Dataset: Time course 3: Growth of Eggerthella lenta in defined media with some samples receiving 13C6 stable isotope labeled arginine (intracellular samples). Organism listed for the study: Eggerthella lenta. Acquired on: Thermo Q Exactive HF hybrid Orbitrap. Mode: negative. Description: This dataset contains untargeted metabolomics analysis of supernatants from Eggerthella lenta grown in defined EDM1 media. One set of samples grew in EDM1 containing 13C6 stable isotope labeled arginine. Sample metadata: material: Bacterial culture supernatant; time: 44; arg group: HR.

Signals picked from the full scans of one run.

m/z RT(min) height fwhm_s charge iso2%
172.025 1.51 3.1e4 6 - -
95.025 1.51 3.1e4 8 - -
190.918 1.51 2.5e4 8 - -
98.907 1.51 2.4e4 38 - -
143.035 1.51 2.0e4 8 - -
108.936 1.51 1.9e4 41 - -
204.051 1.51 1.9e4 4 - -
250.057 1.51 1.8e4 4 - -
193.062 1.51 1.5e4 7 - -
144.030 1.51 1.4e4 7 - -
249.942 1.51 1.3e4 22 - -
137.024 1.52 1.8e5 12 1 -
268.031 1.52 3.6e4 7 - -
138.860 1.52 2.7e4 37 - -
327.976 1.52 2.4e4 3 - -
179.035 1.52 2.0e4 4 - -
102.933 1.52 1.8e4 4 - -
241.012 1.52 1.3e4 7 - -
185.082 1.54 3.3e4 8 - -
146.905 1.54 2.8e4 13 - -
138.907 1.54 1.6e4 19 - -
261.135 1.54 1.3e4 4 - -
145.087 1.55 6.5e4 9 - -
216.980 1.55 2.5e4 3 - -
126.881 1.55 2.1e4 36 - -
143.071 1.55 1.8e4 4 - -
199.978 1.55 1.4e4 3 - -
159.887 1.56 5.9e4 54 - -
273.007 1.56 3.2e4 3 - -
298.943 1.56 2.9e4 23 - -
117.919 1.56 2.0e4 13 - -
213.023 1.56 1.6e4 6 - -
337.862 1.56 1.6e4 37 - -
354.032 1.56 1.3e4 9 - -
97.066 1.57 1.7e5 4 - -
101.024 1.57 5.9e4 4 - -
285.909 1.57 4.0e4 36 - -
153.900 1.57 3.9e4 36 - -
190.882 1.57 3.6e4 8 - -
146.973 1.57 3.0e4 17 - -
187.025 1.57 3.0e4 4 - -
182.897 1.57 2.9e4 39 - -
231.871 1.57 2.7e4 14 - -
190.889 1.57 2.5e4 37 - -
197.890 1.58 1.4e5 37 - -
339.839 1.58 5.7e4 38 - -
307.856 1.58 4.3e4 41 - -
229.874 1.58 3.6e4 36 - -
221.903 1.58 3.1e4 37 - -
351.868 1.58 2.6e4 22 - -
100.961 1.58 2.3e4 24 - -
227.895 1.58 2.0e4 36 - -
128.878 1.58 1.9e4 13 - -
125.873 1.58 1.9e4 38 - -
96.009 1.58 1.8e4 29 - -
99.045 1.58 1.8e4 4 - -
101.952 1.58 1.5e4 38 - -
482.790 1.58 1.5e4 36 - -
299.866 1.58 1.4e4 12 - -
212.087 1.58 1.4e4 5 - -
221.082 1.60 5.3e4 3 - -
231.865 1.60 3.2e4 38 - -
249.109 1.60 3.0e4 3 - -
146.941 1.60 2.8e4 8 - -
231.945 1.60 2.1e4 23 - -
124.955 1.60 1.8e4 39 - -
143.952 1.60 1.7e4 39 - -
187.061 1.60 1.7e4 10 - -
117.022 1.60 1.4e4 11 - -
332.044 1.61 6.2e4 4 - -
286.039 1.61 4.5e4 4 - -
139.007 1.61 4.2e4 6 - -
146.906 1.61 3.2e4 13 - -
181.992 1.61 2.1e4 11 - -
201.077 1.61 1.9e4 10 - -
147.927 1.61 1.3e4 22 - -
136.863 1.62 1.6e5 38 - -
169.929 1.62 5.4e4 6 - -
190.895 1.62 3.5e4 4 - -
123.902 1.62 3.0e4 37 - -
190.938 1.62 2.5e4 24 - -
158.939 1.62 2.1e4 7 - -
102.933 1.62 2.1e4 5 - -
146.945 1.62 2.0e4 18 - -
189.940 1.62 1.9e4 22 - -
142.944 1.62 1.6e4 22 - -
115.076 1.63 1.7e5 7 1 -
167.932 1.63 1.4e5 6 - -
202.929 1.63 1.1e5 5 - -
188.898 1.63 4.3e4 4 - -
190.978 1.63 4.0e4 6 - -
61.998 1.63 3.6e4 7 - -
100.953 1.63 2.5e4 54 - -
178.916 1.63 1.8e4 12 - -
320.864 1.63 1.7e4 23 - -
131.054 1.63 1.7e4 23 - -
104.928 1.63 1.6e4 10 - -
328.232 1.63 1.5e4 9 - -
264.865 1.63 1.5e4 3 - -
214.936 1.64 1.8e4 20 - -
157.863 1.64 1.6e4 3 - -
139.007 1.66 5.7e4 4 - -
85.030 1.66 3.2e4 5 - -
187.889 1.66 1.8e4 40 - -
129.019 1.67 2.0e5 6 - -
229.108 1.67 2.7e4 6 - -
190.918 1.67 2.4e4 19 - -
102.933 1.67 1.7e4 6 - -
184.062 1.68 8.2e4 3 - -
113.007 1.68 3.7e4 13 - -
71.014 1.68 3.1e4 6 - -
230.996 1.68 1.9e4 8 - -
277.877 1.68 1.9e4 34 - -
183.033 1.68 1.9e4 9 - -
146.046 1.68 1.7e4 92 - -
193.927 1.68 1.5e4 34 - -
189.113 1.69 6.7e4 5 - -
197.049 1.69 4.1e4 10 - -
148.939 1.69 3.9e4 43 - -
190.976 1.69 3.6e4 11 - -
388.842 1.69 2.7e4 38 - -
198.114 1.69 1.7e4 6 - -
182.989 1.69 1.5e4 38 - -
305.948 1.71 3.2e4 3 - -
188.862 1.71 2.6e4 38 - -
317.911 1.71 1.7e4 3 - -
184.890 1.71 1.7e4 37 - -
264.944 1.72 6.0e4 4 - -
281.934 1.72 2.4e4 3 - -
289.885 1.72 1.7e4 4 - -
254.916 1.72 1.6e4 3 - -
249.997 1.72 1.6e4 3 - -
181.018 1.72 1.6e4 9 - -
145.070 1.72 1.6e4 21 - -
162.839 1.73 1.3e5 35 - -
90.987 1.73 4.8e4 15 - -
484.791 1.74 1.6e4 36 - -
112.981 1.75 1.4e4 12 - -
158.847 1.75 1.3e4 17 - -
200.031 1.76 5.7e4 4 - -
234.934 1.76 3.3e4 3 - -
138.033 1.76 3.3e4 4 - -
251.029 1.76 2.6e4 4 - -
102.933 1.76 2.0e4 6 - -
150.916 1.76 1.9e4 36 - -
207.066 1.76 1.7e4 4 - -
112.990 1.76 1.5e4 6 - -
144.045 1.78 1.1e5 7 - -
61.997 1.78 4.5e4 11 - -
124.991 1.78 3.3e4 9 - -
172.868 1.78 2.3e4 35 - -
118.927 1.78 1.8e4 11 - -
173.082 1.79 1.4e5 4 - -
103.040 1.80 9.2e4 4 - -
376.813 1.80 1.4e4 34 - -
160.842 1.81 1.4e5 36 - -
180.900 1.81 7.8e4 38 - -
386.841 1.81 7.0e4 37 - -
265.851 1.81 6.3e4 38 - -
143.865 1.81 5.9e4 37 - -
199.887 1.81 5.2e4 35 - -
136.910 1.81 4.6e4 38 - -
170.871 1.81 3.8e4 34 - -
317.830 1.81 3.3e4 34 - -
340.836 1.81 3.0e4 34 - -
246.114 1.81 2.9e4 4 - -
164.035 1.81 1.9e4 12 - -
408.824 1.81 1.7e4 17 - -
342.853 1.81 1.6e4 20 - -
233.104 1.81 1.3e4 10 - -
199.007 1.82 5.7e4 8 - -
129.011 1.82 1.8e4 4 - -
203.104 1.82 1.7e4 36 - -
403.832 1.82 1.7e4 14 - -
175.098 1.84 1.4e4 14 - -
68.996 1.88 1.9e5 3 - -
258.171 1.88 2.3e4 5 - -
191.855 1.89 9.6e4 37 - -
98.949 1.89 5.3e4 37 - -
185.082 1.89 4.0e4 5 - -
190.881 1.89 3.3e4 4 - -
112.964 1.89 3.2e4 17 - -
207.012 1.89 2.7e4 5 - -
334.864 1.89 2.3e4 36 - -
178.051 1.89 2.0e4 10 - -
354.032 1.89 1.6e4 20 - -
192.911 1.89 1.3e4 12 - -
185.866 1.90 6.5e4 37 - -
217.866 1.90 3.9e4 40 - -
146.972 1.90 2.9e4 23 - -
326.037 1.90 2.5e4 21 - -
190.919 1.90 2.1e4 22 - -
249.942 1.90 1.3e4 7 - -
165.056 1.91 1.2e5 10 1 -
117.056 1.91 6.5e4 13 - -
211.028 1.91 5.4e4 8 - -
113.024 1.91 4.8e4 5 - -
190.978 1.91 3.6e4 12 - -
113.008 1.91 3.2e4 17 - -
231.998 1.91 3.1e4 13 - -
